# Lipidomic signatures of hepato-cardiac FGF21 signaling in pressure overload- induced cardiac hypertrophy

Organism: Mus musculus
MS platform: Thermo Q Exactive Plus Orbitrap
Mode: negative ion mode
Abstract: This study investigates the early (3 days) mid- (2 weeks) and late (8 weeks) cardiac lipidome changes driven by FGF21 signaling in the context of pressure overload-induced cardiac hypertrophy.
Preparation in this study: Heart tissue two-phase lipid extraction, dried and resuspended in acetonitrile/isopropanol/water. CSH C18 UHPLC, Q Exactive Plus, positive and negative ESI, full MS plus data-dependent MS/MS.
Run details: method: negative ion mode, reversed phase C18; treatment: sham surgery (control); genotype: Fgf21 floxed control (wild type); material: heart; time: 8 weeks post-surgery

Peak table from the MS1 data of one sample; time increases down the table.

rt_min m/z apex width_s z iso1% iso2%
4.44 743.4879 1.3e5 11 - - -
4.44 938.5929 8.3e4 5 1 52 -
4.44 353.0047 7.6e4 8 - - -
4.44 212.9973 7.6e4 22 - - -
4.44 397.0308 6.7e4 6 - - -
4.44 477.0183 6.2e4 5 - - -
4.44 932.4245 6.0e4 4 - - -
4.44 363.0096 6.0e4 21 - - -
4.47 264.9909 6.8e4 24 - - -
4.47 289.0118 6.6e4 19 - - -
4.48 898.5620 3.9e5 5 1 57 15
4.49 218.8773 1.4e5 33 - - -
4.51 719.5355 3.9e5 5 1 38 14
4.51 330.8576 2.6e5 23 - - -
4.53 834.5308 1.4e5 6 1 50 -
4.53 825.5394 8.9e4 3 - - -
4.54 326.1882 2.2e5 37 - - -
4.54 874.5623 1.9e5 8 1 55 -
4.57 795.5196 1.2e5 6 1 61 -
4.57 762.5092 8.0e4 16 - - -
4.58 218.9881 1.2e5 236 - - -
4.58 210.8479 9.2e4 13 - - -
4.59 178.8577 1.2e5 7 - - -
4.61 744.4915 6.3e4 9 - - -
4.63 856.5508 1.5e5 7 1 50 -
4.63 886.5830 8.6e4 7 1 63 -
4.63 821.5352 7.5e4 11 - - -
4.66 315.0077 6.6e4 42 - - -
4.67 349.0134 6.3e4 48 - - -
4.68 907.5355 2.9e5 7 1 57 15
4.68 804.4987 6.9e4 7 1 77 -
4.70 820.5150 7.1e4 5 - - -
4.71 859.5884 4.2e5 18 - - -
4.71 772.4938 1.5e5 6 1 45 -
4.71 861.5944 1.1e5 17 - - -
4.71 180.9883 8.1e4 20 - - -
4.71 156.0654 6.9e4 89 - - -
4.71 212.9973 6.8e4 12 - - -
4.74 749.5462 9.0e4 6 1 68 -
4.74 998.4775 6.4e4 11 - - -
4.74 778.5040 6.2e4 4 - - -
4.75 860.5463 2.5e5 6 1 52 -
4.75 806.4988 2.0e5 8 1 56 -
4.75 858.5656 9.2e4 10 - - -
4.76 806.5351 2.1e5 14 1 43 -
4.76 178.8577 1.1e5 13 - - -
4.76 815.5627 7.5e4 18 - - -
4.77 359.8461 1.1e5 28 - - -
4.77 342.8557 1.1e5 19 - - -
4.77 220.9837 6.8e4 87 - - -
4.79 962.5229 1.2e5 9 1 42 -
4.79 997.4760 1.1e5 8 - - -
4.79 246.9998 9.5e4 67 - - -
4.79 228.9052 8.4e4 17 - - -
4.79 182.9865 8.2e4 27 - - -
4.79 509.0243 6.8e4 29 - - -
4.79 996.4768 6.7e4 10 - - -
4.79 217.0088 6.4e4 7 - - -
4.80 786.5092 1.5e5 6 1 47 -
4.80 839.6196 1.2e5 17 - - -
4.80 788.5242 9.4e4 13 1 52 -
4.80 731.4879 8.9e4 6 - - -
4.80 215.8453 8.6e4 12 - - -
4.80 341.8578 7.8e4 15 - - -
4.80 293.1796 6.0e4 19 - - -
4.83 908.5827 2.5e5 6 1 61 38
4.84 243.9530 6.9e4 15 - - -
4.85 798.5302 3.9e5 7 1 53 15
4.85 862.5583 7.1e4 9 - - -
4.88 860.5913 2.7e5 20 - - -
4.88 832.5147 2.4e5 9 - - -
4.89 164.8943 3.7e5 22 - - -
4.89 387.0269 1.1e5 25 - - -
4.89 742.6327 8.6e4 7 - - -
4.89 340.8600 7.9e4 13 - - -
4.89 417.0173 6.1e4 11 - - -
4.89 583.0402 6.1e4 48 - - -
4.91 201.9400 4.1e5 109 - - -
4.91 736.4934 2.4e5 6 1 49 -
4.91 234.9291 1.3e5 19 - - -
4.91 726.6456 1.2e5 11 - - -
4.91 415.0216 9.8e4 77 - - -
4.91 701.5844 8.5e4 12 - - -
4.91 333.0185 8.4e4 81 - - -
4.91 423.0083 8.3e4 31 - - -
4.91 160.8876 6.0e4 46 - - -
4.91 451.0027 5.9e4 27 - - -
4.93 200.9392 3.0e5 20 - - -
4.93 943.5525 9.2e4 15 - - -
4.93 796.5130 8.2e4 6 - - -
4.93 601.0309 7.4e4 30 - - -
4.93 224.9978 7.2e4 50 - - -
4.93 487.0208 7.0e4 71 - - -
4.95 828.5194 4.2e5 8 1 59 14
4.95 180.9723 1.4e5 6 - - -
4.95 233.0039 1.1e5 43 - - -
4.95 154.9729 1.1e5 13 - - -
4.95 399.0267 6.4e4 12 - - -
4.96 988.5386 3.4e5 10 1 61 25
4.96 864.5327 2.8e5 9 1 58 -
4.96 790.5033 2.8e5 6 1 53 -
4.96 561.0370 1.1e5 16 - - -
4.96 852.5767 8.6e4 6 - - -
4.96 429.0369 8.3e4 13 - - -
4.96 627.0460 6.3e4 15 - - -
4.96 439.0024 6.1e4 16 - - -
4.97 198.9409 4.1e5 41 - - -
4.97 891.5511 3.4e5 13 1 69 -
4.97 473.2827 2.7e5 11 - - -
4.97 725.6421 2.4e5 11 - - -
4.97 1022.4924 2.3e5 13 - - -
4.97 226.9942 9.9e4 31 - - -
4.97 497.0244 9.7e4 11 - - -
4.97 159.0552 8.7e4 59 - - -
4.97 197.0023 8.7e4 75 - - -
4.97 200.9972 8.6e4 39 - - -
4.97 209.0035 7.8e4 34 - - -
4.97 579.0279 7.6e4 71 - - -
4.97 503.0155 7.5e4 10 - - -
4.97 307.0022 7.4e4 26 - - -
4.97 702.5881 7.2e4 9 - - -
4.97 565.0491 6.7e4 43 - - -
4.97 409.0312 6.2e4 10 - - -
4.97 603.0477 6.0e4 12 - - -
4.98 206.9417 3.2e5 36 - - -
4.98 236.9299 1.8e5 22 - - -
4.98 942.5489 1.6e5 14 - - -
4.98 291.0074 1.2e5 16 - - -
4.98 323.0136 1.1e5 20 - - -
4.98 283.0012 9.2e4 19 - - -
4.98 371.0153 8.3e4 54 - - -
4.98 235.9305 8.0e4 23 - - -
4.98 527.0149 7.6e4 13 - - -
4.98 317.0069 7.5e4 10 - - -
4.98 248.9990 7.0e4 17 - - -
4.98 479.0337 6.9e4 38 - - -
4.98 305.0232 6.9e4 39 - - -
4.98 238.9320 6.8e4 11 - - -
4.98 211.0180 6.6e4 7 - - -
4.98 577.0319 6.5e4 43 - - -
4.98 625.0500 6.4e4 22 - - -
4.98 223.0193 6.0e4 17 - - -
5.00 203.9402 2.8e5 62 - - -
5.00 814.5127 1.3e5 4 - - -
5.00 909.4225 1.1e5 6 - - -
5.00 230.9312 9.4e4 14 - - -
5.00 202.9929 8.0e4 91 - - -
5.00 219.0044 7.0e4 42 - - -
5.00 303.0071 6.7e4 15 - - -
5.00 545.0255 6.7e4 49 - - -
5.00 537.0176 6.7e4 7 - - -
5.00 274.9958 6.2e4 51 - - -
5.01 762.6009 2.4e5 45 - - -
5.01 351.0090 1.1e5 44 - - -
5.01 469.0298 9.4e4 41 - - -
5.01 405.0176 9.2e4 26 - - -
5.01 158.8893 9.2e4 18 - - -
5.01 180.8893 9.2e4 23 - - -
5.01 860.4191 8.4e4 3 - - -
5.01 161.8883 8.3e4 16 - - -
5.01 353.0247 8.0e4 78 - - -
5.01 230.9879 8.0e4 11 - - -
5.01 166.0862 7.8e4 50 - - -
5.01 229.0089 7.7e4 76 - - -
5.01 533.0427 7.4e4 30 - - -
5.01 641.0447 7.2e4 50 - - -
5.01 451.0393 7.0e4 26 - - -
5.01 231.0047 7.0e4 23 - - -
5.01 347.0336 6.8e4 8 - - -
5.01 609.0385 6.2e4 37 - - -
5.01 174.8869 6.2e4 26 - - -
5.01 539.0347 6.1e4 28 - - -
5.01 433.0487 6.0e4 12 - - -
5.03 241.0102 1.3e5 11 - - -
5.03 204.9886 9.5e4 90 - - -
5.03 543.0467 9.4e4 10 - - -
5.03 214.9931 8.1e4 37 - - -
5.03 212.9972 7.2e4 9 - - -
5.03 300.9919 6.6e4 51 - - -
5.03 385.0317 6.3e4 6 - - -
5.04 301.0118 7.6e4 21 - - -
5.04 252.9905 6.7e4 36 - - -
5.05 164.8943 3.7e5 33 - - -
5.05 259.0010 9.9e4 76 - - -
5.05 807.5384 9.7e4 7 - - -
5.05 152.9956 7.4e4 61 - - -
5.06 172.0968 4.1e5 181 1 11 -
5.06 909.5511 1.3e5 6 1 43 -
5.06 221.1290 1.1e5 51 - - -
5.06 186.9978 1.1e5 90 - - -
5.06 742.6326 8.9e4 14 - - -
5.06 341.8578 8.3e4 13 - - -
5.06 356.9993 7.6e4 36 - - -
5.06 368.9997 7.5e4 33 - - -
5.07 342.8557 1.1e5 13 - - -
5.07 192.9885 1.1e5 54 - - -
5.07 365.0248 8.2e4 55 - - -
5.08 230.9875 6.2e4 10 - - -
5.08 358.8484 6.0e4 7 - - -
5.09 839.6195 1.6e5 50 - - -
5.09 447.0277 7.2e4 76 - - -
5.10 836.5248 4.0e5 5 1 56 -
5.10 367.0204 6.5e4 12 - - -
5.10 227.9066 6.4e4 8 - - -
5.12 719.4880 1.1e5 10 1 45 -
5.12 228.9053 8.9e4 10 - - -
5.12 226.9087 8.6e4 9 - - -
5.12 198.9035 8.5e4 8 - - -
5.12 359.8462 8.2e4 10 - - -
5.12 815.5622 7.8e4 33 - - -
5.12 182.9183 7.1e4 7 - - -
5.12 271.0011 6.0e4 11 - - -
5.13 245.8946 2.6e5 8 - - -
5.13 244.8970 2.4e5 7 - - -
5.13 212.9101 1.1e5 12 - - -
5.13 183.9162 1.0e5 8 - - -
5.13 437.0235 8.2e4 51 - - -
5.13 818.5139 6.5e4 5 1 69 -
5.13 217.8777 6.4e4 6 - - -
5.13 413.0258 6.0e4 26 - - -
5.14 788.5253 1.9e5 5 - - -
5.14 243.9057 1.2e5 10 - - -
5.14 339.0085 9.3e4 88 - - -
5.14 816.5198 9.1e4 11 - - -
5.14 176.9970 6.3e4 20 - - -
5.16 201.8582 2.1e5 14 - - -
5.16 864.5772 1.0e5 5 - - -
5.16 235.1449 6.8e4 72 - - -
5.17 950.5226 8.3e4 8 - - -
5.18 765.5772 1.7e5 6 1 40 -
5.18 878.5930 1.3e5 6 1 68 -
5.18 895.5358 1.2e5 5 1 63 -
5.18 985.4760 1.0e5 5 1 66 -
5.18 853.5353 9.2e4 6 - - -
5.18 455.0145 7.5e4 52 - - -
5.18 200.8504 7.5e4 9 - - -
5.18 332.9986 6.6e4 19 - - -
5.18 154.9913 6.5e4 99 - - -
5.18 776.5235 6.3e4 5 - - -
5.18 308.9981 6.0e4 53 - - -
5.19 199.8502 3.1e5 10 - - -
5.19 178.8571 1.2e5 16 - - -
5.19 950.5927 9.1e4 5 - - -
5.19 808.5147 7.8e4 8 - - -
5.19 218.1293 6.7e4 48 - - -
5.21 180.8584 3.1e5 4 - - -
5.21 242.8233 1.8e5 15 - - -
5.21 924.5772 1.3e5 6 1 65 -
5.21 832.5506 1.3e5 7 1 63 -
5.21 273.0169 1.1e5 46 - - -
5.21 216.8531 9.9e4 9 - - -
5.21 332.8558 9.0e4 17 - - -
5.21 951.5956 9.0e4 3 - - -
5.21 262.9950 8.4e4 22 - - -
5.22 240.8249 3.1e5 14 - - -
5.22 243.8240 3.0e5 14 - - -
5.22 244.8228 2.9e5 13 - - -
5.22 336.8563 2.1e5 16 - - -
5.22 245.8243 1.7e5 12 - - -
5.22 248.8257 1.6e5 15 - - -
5.22 333.8566 1.5e5 14 - - -
5.22 330.8575 1.3e5 16 - - -
5.22 338.8581 1.1e5 14 - - -
5.22 777.4724 9.7e4 5 - - -
5.22 161.9124 7.6e4 25 - - -
5.22 809.5547 7.3e4 16 - - -
5.22 230.9880 7.1e4 13 - - -
5.22 791.5066 6.5e4 12 - - -
5.22 595.0225 6.2e4 17 - - -
5.24 334.8556 1.6e5 14 - - -
5.24 206.8499 1.6e5 8 - - -
5.24 207.8777 1.3e5 9 - - -
5.24 210.8473 1.3e5 5 - - -
5.24 204.8781 1.1e5 9 - - -
5.24 212.9971 9.4e4 12 - - -
5.24 205.8770 9.1e4 12 - - -
5.24 279.1716 8.7e4 60 - - -
5.24 208.8482 8.1e4 7 - - -
5.24 201.8791 7.0e4 15 - - -
5.24 495.0285 7.0e4 10 - - -
5.24 224.9950 6.1e4 72 - - -
5.26 769.5033 3.9e5 8 1 48 -
5.26 174.8598 3.0e5 8 - - -
5.26 920.4399 2.6e5 6 1 44 -
5.26 934.4402 2.2e5 10 - - -
5.26 182.8555 2.2e5 6 - - -
5.26 209.8490 2.0e5 6 - - -
5.26 176.8583 1.9e5 7 - - -
5.26 884.4401 1.7e5 6 - - -
5.26 764.5236 1.5e5 7 - - -
5.26 211.8492 1.4e5 6 - - -
5.26 179.8560 1.1e5 8 - - -
5.26 181.8561 8.1e4 10 - - -
5.26 511.0400 7.6e4 32 - - -
5.26 691.0424 7.5e4 24 - - -
5.26 209.8798 6.9e4 7 - - -
5.26 737.0639 6.4e4 7 - - -
5.26 212.8449 6.3e4 5 - - -
5.28 178.8577 3.5e5 7 - - -
5.28 177.8588 3.4e5 8 - - -
5.28 212.8486 2.7e5 8 - - -
5.28 902.4287 2.1e5 7 1 86 -
5.28 808.5512 1.8e5 14 - - -
5.28 854.4959 1.6e5 9 1 61 -
5.28 214.8457 1.1e5 7 - - -
5.28 218.9880 1.1e5 48 - - -
5.28 381.0200 9.5e4 12 - - -
5.28 474.2863 8.4e4 12 - - -
5.28 611.0343 8.0e4 44 - - -
5.28 150.8883 7.6e4 28 - - -
5.28 659.0525 7.0e4 6 - - -
5.28 234.9996 7.0e4 65 - - -
5.28 643.0408 7.0e4 60 - - -
5.28 557.0252 6.8e4 33 - - -
5.28 317.0065 6.7e4 11 - - -
5.28 485.0246 6.4e4 35 - - -
5.28 731.6225 6.2e4 13 - - -
5.28 211.8473 6.0e4 9 - - -
5.29 182.8605 2.0e5 8 - - -
5.29 179.8590 2.0e5 8 - - -
5.29 527.0348 6.9e4 31 - - -
5.29 461.0065 6.8e4 5 - - -
5.29 756.4976 6.6e4 5 - - -
5.29 635.0540 6.5e4 16 - - -
5.29 710.6505 6.2e4 5 - - -
5.31 795.5189 1.9e5 9 1 50 -
5.31 180.8548 1.1e5 8 - - -
5.31 257.0050 8.9e4 40 - - -
5.31 964.5386 8.3e4 9 1 91 -
5.31 479.0340 7.5e4 33 - - -
5.31 946.4546 7.4e4 6 1 72 -
5.31 349.0132 7.3e4 35 - - -
5.31 195.0065 7.2e4 17 - - -
5.31 551.0334 7.0e4 69 - - -
5.31 253.1194 6.9e4 31 - - -
5.31 1000.4912 6.8e4 9 - - -
5.31 331.0028 6.3e4 19 - - -
5.31 559.0414 6.0e4 34 - - -
5.32 884.5386 1.9e5 6 - - -
5.32 236.9953 7.2e4 66 - - -
5.33 867.5512 8.6e4 10 - - -
5.33 671.0359 7.4e4 25 - - -
5.33 519.0269 7.3e4 57 - - -
5.33 549.0381 6.1e4 9 - - -
5.34 744.4983 1.5e5 6 - - -
5.34 835.5702 1.0e5 15 - - -
5.34 854.5735 7.3e4 8 - - -
5.34 437.0233 6.9e4 9 - - -
5.34 483.0090 6.5e4 66 - - -
5.36 841.5370 6.8e4 6 - - -
5.39 859.5353 2.1e5 7 1 57 -
5.39 162.8872 7.9e4 27 - - -
5.39 161.8882 7.2e4 13 - - -
5.39 183.9162 6.9e4 8 - - -
5.39 297.1466 6.8e4 49 - - -
5.39 483.0456 6.5e4 50 - - -
5.39 230.9876 6.0e4 13 - - -
5.39 686.4775 6.0e4 5 - - -
5.40 834.5669 2.1e5 15 - - -
5.40 311.1638 1.2e5 42 - - -
5.40 212.9971 6.1e4 11 - - -
5.40 1025.5068 6.0e4 4 - - -
5.42 242.8233 2.0e5 7 - - -
5.42 338.8580 8.6e4 6 - - -
5.42 892.5469 8.0e4 3 - - -
5.42 243.9529 7.5e4 8 - - -
5.42 849.5484 6.6e4 8 - - -
5.42 198.9034 6.1e4 5 - - -
5.43 161.8844 3.4e5 6 - - -
5.43 199.8502 2.9e5 7 - - -
5.43 245.8946 2.3e5 7 - - -
5.43 201.8582 2.3e5 7 - - -
5.43 244.8970 1.7e5 5 - - -
5.43 778.5695 1.4e5 6 1 52 -
5.43 178.8577 1.2e5 7 - - -
5.43 216.8531 1.2e5 6 - - -
5.43 335.8567 1.0e5 6 - - -
5.43 198.8636 9.5e4 8 - - -
5.43 848.4266 8.5e4 5 - - -
5.43 202.8564 6.4e4 5 - - -
5.43 268.9857 6.0e4 27 - - -
5.45 845.4286 2.4e5 7 1 49 26
5.45 258.9009 1.7e5 7 - - -
5.45 243.9058 1.3e5 6 - - -
5.45 176.0706 6.6e4 27 - - -
5.46 245.0041 8.5e4 53 - - -
5.46 187.0966 7.5e4 13 - - -
5.46 803.5549 6.2e4 21 - - -
5.47 776.5246 1.1e5 7 1 60 -
5.47 840.6225 9.1e4 46 - - -
5.47 459.0277 6.9e4 15 - - -
5.47 164.9957 6.2e4 101 - - -
5.49 790.5398 2.7e5 7 1 67 -
5.49 845.5990 9.0e4 38 - - -
5.50 219.1133 1.1e5 113 - - -
5.50 419.0330 9.0e4 40 - - -
5.50 547.0217 8.2e4 15 - - -
5.50 368.9996 7.4e4 28 - - -
5.51 975.4911 2.2e5 9 1 62 25
5.51 766.5409 2.1e5 8 1 44 -
